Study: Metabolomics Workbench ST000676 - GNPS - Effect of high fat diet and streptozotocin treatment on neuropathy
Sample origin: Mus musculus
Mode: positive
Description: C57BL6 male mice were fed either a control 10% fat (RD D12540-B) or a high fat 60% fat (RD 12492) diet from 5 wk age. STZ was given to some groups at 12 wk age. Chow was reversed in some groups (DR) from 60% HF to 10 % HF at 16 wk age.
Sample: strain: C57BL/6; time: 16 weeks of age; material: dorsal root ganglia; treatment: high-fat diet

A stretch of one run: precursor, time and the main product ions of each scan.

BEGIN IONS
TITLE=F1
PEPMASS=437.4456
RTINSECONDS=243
58.0674 2
88.1136 1
140.1432 5
149.0201 1
217.0514 4
235.0676 1
261.0400 7
284.3330 2
285.3369 1
324.3250 10
377.1248 16
377.2047 1
377.3080 1
392.2881 5
395.1335 2
419.3887 1
420.3218 1
437.4458 100
END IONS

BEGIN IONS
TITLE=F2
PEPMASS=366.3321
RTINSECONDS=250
88.1136 100
110.0617 3
279.0973 4
296.3328 2
348.3241 14
366.3373 42
END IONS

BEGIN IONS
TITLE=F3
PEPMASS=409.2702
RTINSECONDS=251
57.0729 2
71.0868 2
113.1370 2
114.1401 2
149.0239 49
150.0272 27
167.0324 10
168.0422 5
262.1485 4
279.1582 5
280.1588 4
280.1696 3
284.3356 4
391.2770 1
391.3015 1
391.3971 2
392.2884 65
409.2715 100
END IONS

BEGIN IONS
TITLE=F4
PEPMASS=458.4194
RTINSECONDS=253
88.1136 93
153.0188 3
291.2346 5
398.2941 8
423.3191 2
423.3743 2
441.3192 6
441.3791 4
458.4219 100
END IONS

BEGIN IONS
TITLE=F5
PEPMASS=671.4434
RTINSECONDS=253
284.3260 2
301.1429 11
393.2960 100
671.4437 20
END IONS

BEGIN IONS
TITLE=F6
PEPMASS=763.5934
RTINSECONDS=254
284.3355 12
284.3471 8
285.3357 4
393.2930 100
394.2989 2
405.2513 7
414.2646 7
578.4844 19
END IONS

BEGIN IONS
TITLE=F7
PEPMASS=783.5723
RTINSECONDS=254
393.2939 100
413.2678 54
783.5688 64
END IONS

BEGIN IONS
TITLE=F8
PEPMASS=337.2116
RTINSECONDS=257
59.0632 100
279.0915 5
337.2124 54
END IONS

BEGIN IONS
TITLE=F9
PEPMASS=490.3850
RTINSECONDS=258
83.0899 9
88.1155 15
100.1131 62
133.1106 2
161.0012 1
212.2397 5
342.2819 5
378.2007 5
391.2816 17
432.3792 1
455.3037 1
455.3316 10
472.3854 3
473.2877 3
473.4013 6
490.3787 100
END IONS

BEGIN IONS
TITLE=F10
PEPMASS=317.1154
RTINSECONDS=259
98.9770 3
128.9500 6
256.9634 24
317.1152 100
END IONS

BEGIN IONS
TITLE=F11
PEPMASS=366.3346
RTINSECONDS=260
88.1138 100
279.0937 3
296.3347 3
324.3248 2
348.3230 7
366.3375 34
END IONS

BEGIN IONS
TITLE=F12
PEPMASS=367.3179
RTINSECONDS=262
88.1138 100
89.1165 39
149.0275 4
271.0175 4
280.0869 2
296.3193 2
297.3236 2
297.3528 2
322.3070 6
325.3199 4
349.3231 18
END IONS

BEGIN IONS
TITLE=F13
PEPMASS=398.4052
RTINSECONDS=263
59.0627 19
135.1139 3
285.3304 8
338.3319 16
338.3577 3
338.9629 7
339.3368 16
340.3415 3
340.3618 23
353.3237 3
363.3267 7
380.3692 3
380.3946 8
381.3015 12
381.3268 3
381.3643 36
381.3862 26
398.4035 100
END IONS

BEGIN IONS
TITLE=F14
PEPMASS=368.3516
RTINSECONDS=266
88.1139 18
89.1171 12
98.0985 4
112.0771 8
199.9644 12
282.3033 4
308.3327 4
310.3431 15
310.3593 8
322.3430 5
350.3417 100
350.3771 91
351.2519 6
END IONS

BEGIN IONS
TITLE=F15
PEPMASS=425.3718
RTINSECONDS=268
88.0757 4
88.1139 100
110.0604 3
338.3488 6
348.3287 6
352.3571 8
366.3361 4
369.2332 4
408.3695 3
425.3722 64
END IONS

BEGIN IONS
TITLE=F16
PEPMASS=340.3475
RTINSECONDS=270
55.0580 1
57.0733 1
70.0743 1
71.0880 1
83.0879 1
97.1006 1
136.1193 1
254.2834 17
270.2745 1
270.3199 1
280.3000 2
284.2941 2
295.3018 1
298.3125 9
305.3128 5
322.3136 1
323.3239 10
340.3461 100
END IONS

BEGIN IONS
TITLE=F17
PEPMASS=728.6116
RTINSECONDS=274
113.1330 3
149.0233 15
167.0322 7
256.1691 6
256.2996 18
261.1481 5
279.1581 10
338.3422 25
338.3770 19
339.3043 3
391.2867 100
473.3243 5
711.5767 3
END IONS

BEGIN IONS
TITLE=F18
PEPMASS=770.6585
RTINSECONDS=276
296.3305 4
297.3318 6
298.3112 3
298.3472 38
305.1267 1
361.1932 4
362.1935 1
417.2588 9
418.2543 1
419.2639 2
473.3150 19
474.3224 10
475.3233 11
491.3283 1
491.3607 2
492.3467 3
770.6545 100
END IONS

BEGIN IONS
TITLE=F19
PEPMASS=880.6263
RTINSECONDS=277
361.1944 5
417.2541 10
473.3163 100
490.3428 24
695.5014 16
880.6198 12
END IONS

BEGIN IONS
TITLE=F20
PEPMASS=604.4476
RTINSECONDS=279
86.0974 3
113.0993 2
115.0882 2
132.1105 3
132.1393 71
149.0260 4
279.1680 5
326.2875 9
326.3452 23
326.3778 6
441.3177 5
473.3281 7
604.4473 100
END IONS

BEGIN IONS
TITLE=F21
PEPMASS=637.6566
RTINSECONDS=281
299.3513 2
312.3271 21
326.2607 6
326.2874 8
326.3431 84
326.3722 42
334.2364 3
352.2467 3
453.1099 3
453.1302 4
509.1880 28
565.2422 17
620.4866 9
621.3117 100
END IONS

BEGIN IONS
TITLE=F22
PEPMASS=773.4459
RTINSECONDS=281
153.1370 4
301.1365 5
495.2966 100
END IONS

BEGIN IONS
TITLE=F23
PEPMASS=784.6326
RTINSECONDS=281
305.1399 3
361.1944 14
394.3031 3
394.4069 2
417.2534 26
473.3164 100
489.3026 4
784.6406 77
END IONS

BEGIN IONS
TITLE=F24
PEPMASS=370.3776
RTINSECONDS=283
58.0687 1
59.0623 47
191.1765 2
201.9615 2
282.3144 10
282.3407 1
288.2409 2
298.3134 1
310.3227 2
312.3281 24
352.3315 2
352.3598 2
352.3964 7
353.2402 4
353.3365 9
370.3749 100
END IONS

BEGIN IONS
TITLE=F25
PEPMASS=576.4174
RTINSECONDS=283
88.1130 10
149.0256 3
185.0795 1
205.0815 1
207.0876 1
207.1039 2
279.1574 4
280.1539 2
281.1762 5
296.3380 2
298.3124 13
298.3459 49
523.4484 1
535.2133 2
535.2641 6
576.4230 100
END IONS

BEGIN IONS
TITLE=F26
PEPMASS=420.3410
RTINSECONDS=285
57.0734 15
71.0872 32
85.1027 27
86.1049 8
127.1463 27
149.0228 100
150.0266 53
151.0987 17
167.0332 19
171.1351 9
275.1629 16
276.1745 16
293.1749 20
294.1797 26
312.9973 9
325.0326 12
385.3471 7
403.3693 65
END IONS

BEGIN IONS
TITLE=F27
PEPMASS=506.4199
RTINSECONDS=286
88.1128 58
116.1446 5
228.1892 4
265.0753 23
321.1279 10
348.3383 3
377.1854 38
433.2455 28
433.2709 7
489.3095 100
489.3429 7
END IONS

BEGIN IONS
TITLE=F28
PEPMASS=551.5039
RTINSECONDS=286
58.0722 4
88.1172 2
140.1423 6
257.2805 8
491.2484 1
494.9389 3
495.4472 8
551.5090 100
END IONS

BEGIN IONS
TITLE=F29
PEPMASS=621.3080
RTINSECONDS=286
159.0812 1
215.1439 1
223.0514 4
241.0601 2
271.2016 2
279.1126 4
281.1241 1
297.1282 1
335.1836 3
352.3656 1
397.0566 2
433.1543 3
453.1148 5
453.1349 3
509.1883 19
565.2434 19
585.5549 1
621.3079 100
END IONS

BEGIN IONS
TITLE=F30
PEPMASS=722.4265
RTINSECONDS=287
102.1278 11
133.0837 1
291.2328 1
397.2897 2
621.3224 2
705.4650 2
705.4988 2
705.5194 1
722.4312 100
END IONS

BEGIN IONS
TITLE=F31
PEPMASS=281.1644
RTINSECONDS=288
121.0301 4
122.0333 5
123.0338 4
149.0239 48
150.0267 70
151.0279 100
205.0823 4
206.0915 6
207.0907 22
281.1684 19
END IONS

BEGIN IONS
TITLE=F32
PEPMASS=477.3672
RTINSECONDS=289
59.0642 32
86.0775 1
87.0967 1
149.0191 1
149.0278 1
269.1381 1
347.1763 2
390.2852 20
404.2433 2
419.3723 3
459.4216 3
460.2807 3
460.3036 9
477.3705 100
END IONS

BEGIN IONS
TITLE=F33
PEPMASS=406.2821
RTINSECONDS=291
59.0624 7
88.0232 36
116.0530 100
116.0767 3
118.0720 25
164.1093 8
282.3056 15
282.3252 36
END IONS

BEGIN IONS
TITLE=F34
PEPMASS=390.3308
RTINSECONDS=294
88.1171 4
130.0513 10
149.0203 69
167.0362 6
256.2581 7
320.2931 44
349.0526 17
349.3230 50
355.2372 100
355.2878 42
373.3250 77
END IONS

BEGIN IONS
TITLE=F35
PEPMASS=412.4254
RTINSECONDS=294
59.0620 43
71.0910 7
97.1044 8
100.1101 13
284.3002 32
296.3356 7
323.3226 15
324.3290 12
338.3742 88
354.3735 100
380.3507 17
380.3796 12
394.3564 8
394.4013 8
394.4321 21
395.3308 25
395.3501 11
395.3921 81
END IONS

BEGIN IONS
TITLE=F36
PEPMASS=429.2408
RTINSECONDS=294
59.0627 3
88.1154 3
165.0936 1
368.9219 1
429.2411 100
END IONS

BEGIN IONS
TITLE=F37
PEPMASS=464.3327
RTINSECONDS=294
59.0716 3
74.0978 100
139.1232 10
149.0246 13
165.0406 24
256.2909 13
325.2773 15
423.3802 43
446.3706 4
447.4073 44
END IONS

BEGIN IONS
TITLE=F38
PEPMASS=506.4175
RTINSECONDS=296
88.1136 32
319.1487 3
320.1448 4
321.1537 4
375.2265 3
376.2096 17
377.2127 24
432.2711 4
433.2828 17
489.3394 100
489.3840 2
END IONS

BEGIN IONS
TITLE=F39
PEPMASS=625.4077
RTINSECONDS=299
59.0613 24
105.0740 68
139.1219 100
489.2566 15
538.4431 46
607.4062 8
END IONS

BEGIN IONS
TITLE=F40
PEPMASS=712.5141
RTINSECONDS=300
59.0677 1
88.1139 8
322.3510 11
537.3431 1
684.5724 1
695.4971 2
712.5105 100
END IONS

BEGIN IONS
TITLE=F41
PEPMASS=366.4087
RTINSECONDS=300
88.1131 100
279.0908 3
284.2933 2
284.3325 6
END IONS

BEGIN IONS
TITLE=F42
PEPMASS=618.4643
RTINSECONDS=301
86.0983 1
132.1387 34
254.2895 3
277.2212 8
309.2448 8
340.3214 11
340.3627 8
340.3946 13
455.3195 4
455.3421 3
536.3015 3
560.4624 27
583.5113 2
601.4948 6
618.4584 100
END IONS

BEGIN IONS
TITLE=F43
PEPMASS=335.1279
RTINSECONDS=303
121.0305 36
149.0213 100
294.1490 42
END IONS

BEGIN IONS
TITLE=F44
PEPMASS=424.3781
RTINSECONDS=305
59.0649 9
97.1127 2
99.0431 2
149.0224 2
254.2780 2
282.3210 11
364.3973 3
366.3675 29
366.3889 8
389.3814 6
406.3755 9
406.4026 3
406.4338 9
406.4515 6
407.3298 5
407.3893 11
407.4133 3
424.3834 100
END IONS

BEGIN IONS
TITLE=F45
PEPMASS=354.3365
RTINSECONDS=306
57.0346 11
57.0799 13
59.0668 9
69.0713 12
71.0877 10
88.1134 25
102.0956 17
103.0722 15
254.2811 100
268.2963 96
270.3068 20
280.3083 21
284.2948 21
284.3257 42
296.3271 13
298.3081 89
312.3326 72
319.2280 13
END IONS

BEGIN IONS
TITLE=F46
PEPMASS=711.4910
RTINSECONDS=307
59.0611 3
413.2610 3
570.4510 1
711.4874 100
END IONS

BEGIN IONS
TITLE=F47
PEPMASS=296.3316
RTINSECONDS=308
121.0286 3
149.0233 100
205.0857 19
279.1590 22
296.3312 26
END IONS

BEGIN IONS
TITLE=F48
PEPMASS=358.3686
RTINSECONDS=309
254.2829 5
256.2990 10
256.9598 4
272.2955 11
338.3817 5
339.3880 4
340.3260 3
340.3838 100
341.0942 34
341.1784 2
341.3595 17
END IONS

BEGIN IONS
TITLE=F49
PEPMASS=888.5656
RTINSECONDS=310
385.2726 70
387.2903 4
389.3058 100
611.5089 15
699.5226 4
828.4785 5
830.6699 2
835.5260 3
853.5355 36
871.5502 61
888.5684 55
END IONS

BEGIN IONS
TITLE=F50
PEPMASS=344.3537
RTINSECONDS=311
98.9846 9
152.0686 5
153.0650 3
215.0230 2
228.0996 3
250.9997 2
251.0496 4
282.3074 6
282.3223 7
303.1338 5
327.0125 19
327.0774 100
327.1151 3
327.2003 6
327.3504 12
344.3530 70
END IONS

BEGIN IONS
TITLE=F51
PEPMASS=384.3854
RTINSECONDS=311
57.0725 1
59.0529 1
60.0465 1
88.1167 1
95.0843 1
282.3153 11
296.2944 3
296.3264 2
298.3101 6
302.1470 4
326.3311 2
366.3665 1
366.3834 3
366.4132 2
367.2144 1
367.3644 4
367.3889 1
384.3855 100
END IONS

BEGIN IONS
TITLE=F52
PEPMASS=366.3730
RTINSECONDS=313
88.1132 100
279.0928 3
366.3739 16
END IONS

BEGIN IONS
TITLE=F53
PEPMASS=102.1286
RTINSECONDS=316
60.0476 100
60.0840 17
102.1289 66
END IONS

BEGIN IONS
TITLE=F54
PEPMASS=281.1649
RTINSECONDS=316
122.0308 4
123.0324 3
149.0230 56
150.0258 92
151.0293 100
205.0888 4
206.0890 7
207.0916 16
281.1687 29
END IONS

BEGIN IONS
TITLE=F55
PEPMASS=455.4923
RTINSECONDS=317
59.0611 3
88.1124 18
301.1351 2
368.3884 100
413.2747 13
414.2713 63
414.3054 3
420.4110 8
455.4938 62
END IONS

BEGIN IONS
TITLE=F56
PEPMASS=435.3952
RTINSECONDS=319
88.1136 10
95.0901 10
97.1039 8
110.0570 5
154.1218 3
257.1413 17
312.3676 36
348.3343 5
376.3606 100
377.1216 15
400.3265 21
435.3966 85
END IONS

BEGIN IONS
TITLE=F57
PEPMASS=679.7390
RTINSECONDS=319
184.0729 3
312.3595 3
340.3582 100
368.3869 3
END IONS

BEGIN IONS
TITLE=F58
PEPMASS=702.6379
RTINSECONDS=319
184.0733 15
185.0760 2
312.3631 100
702.6306 21
END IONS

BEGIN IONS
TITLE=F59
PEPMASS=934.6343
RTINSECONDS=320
312.3618 2
415.1780 4
471.2344 6
527.2986 9
563.2258 4
581.2466 4
619.2856 1
637.2999 8
675.3626 5
693.3610 13
731.4159 9
749.4221 14
787.4792 2
805.4711 4
843.5461 2
861.5735 2
917.5982 2
934.6401 100
END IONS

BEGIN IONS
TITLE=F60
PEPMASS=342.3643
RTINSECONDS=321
301.1397 91
342.3633 100
END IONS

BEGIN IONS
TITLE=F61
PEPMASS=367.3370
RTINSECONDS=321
67.0568 4
83.0933 4
88.1139 100
89.1172 31
97.1045 3
123.1227 4
133.1038 6
149.0221 6
149.1311 4
159.1187 3
161.1324 4
255.2510 4
322.3152 12
325.3699 6
332.3398 9
335.2987 3
350.3531 16
367.3348 48
END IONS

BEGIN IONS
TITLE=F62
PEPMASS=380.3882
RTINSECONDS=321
60.0837 4
83.0507 2
102.1293 73
149.0247 3
251.0433 3
279.0919 5
279.1494 2
298.3146 15
380.3877 100
END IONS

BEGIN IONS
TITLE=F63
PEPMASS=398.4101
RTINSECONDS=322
59.0629 38
97.0642 2
173.0388 2
282.3150 20
338.3437 11
338.3800 15
340.3593 55
342.3786 2
356.3504 36
356.3870 4
366.3668 3
380.3343 3
380.3562 28
380.4131 33
380.4377 2
381.3474 6
381.3750 6
398.4143 100
END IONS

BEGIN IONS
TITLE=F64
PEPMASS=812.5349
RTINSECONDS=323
312.3524 7
312.3735 2
340.2918 4
340.3185 2
341.2887 3
623.5041 71
625.5165 14
626.5295 9
626.5499 2
627.5258 57
671.5659 2
727.5275 3
754.5377 3
795.5120 12
795.5731 2
812.5338 100
END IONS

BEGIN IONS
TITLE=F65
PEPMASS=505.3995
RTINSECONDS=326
59.0636 24
59.0859 1
505.3955 100
END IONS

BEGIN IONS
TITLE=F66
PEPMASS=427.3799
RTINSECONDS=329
59.0644 34
71.0889 5
74.0981 5
81.0738 4
121.0996 9
139.1109 26
185.1167 100
203.1345 5
282.3168 6
283.3233 12
297.2417 23
315.2548 23
326.3753 31
326.3891 6
368.3529 12
369.3581 50
383.1824 5
410.3976 29
END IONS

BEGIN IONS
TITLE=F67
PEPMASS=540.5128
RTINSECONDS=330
59.0626 20
88.1149 5
165.0867 5
191.1048 6
253.1099 2
271.1211 5
312.3738 2
326.3743 5
354.3765 8
424.4065 6
482.4638 6
523.3393 10
523.3745 2
523.3854 3
523.4071 4
523.4406 5
523.4684 2
540.5176 100
END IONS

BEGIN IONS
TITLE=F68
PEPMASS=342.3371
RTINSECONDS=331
58.0688 5
282.3153 40
301.1396 100
324.3528 3
342.3401 56
END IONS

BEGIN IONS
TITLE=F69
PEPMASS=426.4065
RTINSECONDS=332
57.0704 4
59.0629 97
88.1095 5
111.0820 19
282.3156 39
336.3610 18
339.3445 7
342.3332 28
354.3677 22
368.3499 100
368.3963 28
391.3617 8
408.3658 8
408.4062 29
408.4239 23
409.3744 15
409.3953 29
409.4174 21
END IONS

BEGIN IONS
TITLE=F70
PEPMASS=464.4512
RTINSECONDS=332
71.0854 4
74.0987 27
85.1053 6
111.0956 9
141.1706 5
149.0226 29
165.0432 4
165.0847 10
166.0918 4
264.2731 14
289.1772 14
307.1918 5
419.4223 4
429.3714 13
429.4001 11
447.3497 100
447.4208 29
464.4531 34
END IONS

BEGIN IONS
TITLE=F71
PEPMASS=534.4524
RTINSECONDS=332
88.1117 64
256.2953 3
256.3116 6
363.1681 7
376.3513 9
439.2556 3
476.4329 25
517.3578 6
517.3979 8
534.4535 100
END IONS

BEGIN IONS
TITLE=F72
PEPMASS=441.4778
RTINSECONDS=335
59.0642 10
88.1136 100
102.1287 8
315.1691 3
340.3599 29
354.3696 20
355.3618 3
383.4049 23
383.4211 3
423.3841 5
423.4397 12
424.4521 3
END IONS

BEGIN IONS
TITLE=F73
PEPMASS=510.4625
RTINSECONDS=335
59.0643 14
184.0630 1
326.3878 2
356.3857 1
452.4096 5
452.4412 1
469.3221 19
478.5147 3
493.4474 9
510.4627 100
END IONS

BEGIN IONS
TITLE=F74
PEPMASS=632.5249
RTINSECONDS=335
279.1027 3
279.1606 5
293.2080 3
354.3733 100
545.4969 2
632.5278 18
END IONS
